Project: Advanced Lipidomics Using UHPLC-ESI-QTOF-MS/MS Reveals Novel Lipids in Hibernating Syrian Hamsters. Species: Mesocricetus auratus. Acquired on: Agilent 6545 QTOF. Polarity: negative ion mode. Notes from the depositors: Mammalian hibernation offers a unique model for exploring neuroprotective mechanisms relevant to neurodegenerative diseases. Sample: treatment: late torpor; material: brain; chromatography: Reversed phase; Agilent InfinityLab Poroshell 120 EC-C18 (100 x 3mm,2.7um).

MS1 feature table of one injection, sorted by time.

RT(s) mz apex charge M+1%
686 393.316 1.3e3 - -
686 515.446 1.1e3 - -
686 911.627 1.1e3 - -
686 381.243 8.2e2 - -
686 527.446 1.0e3 - -
686 906.589 7.9e2 - -
686 715.575 7.6e2 - -
686 940.654 7.2e2 - -
686 1042.638 7.0e2 - -
687 823.582 2.0e3 - -
687 803.583 9.6e2 - -
687 447.270 8.7e2 - -
687 867.601 7.2e2 - -
687 255.195 6.8e2 - -
687 964.669 4.0e3 1 55
687 936.638 2.3e3 - -
687 904.652 2.3e3 - -
687 419.239 8.2e2 - -
687 143.991 7.2e2 - -
687 199.097 6.7e2 - -
688 1046.672 1.5e3 1 52
688 888.654 1.3e3 - -
688 724.580 1.0e3 - -
688 383.173 7.5e2 - -
688 978.644 2.6e3 1 64
688 835.565 1.9e3 - -
688 886.574 1.8e3 1 81
688 656.581 1.3e3 - -
688 1000.627 8.8e2 - -
688 661.523 8.7e2 - -
688 955.622 7.9e2 - -
688 802.572 7.3e2 - -
688 353.212 6.8e2 - -
688 837.620 6.8e2 - -
689 768.553 5.1e3 1 46
689 914.601 1.7e3 1 83
689 800.623 1.3e3 - -
689 520.280 8.7e2 - -
689 407.186 8.2e2 - -
689 1038.891 7.9e2 - -
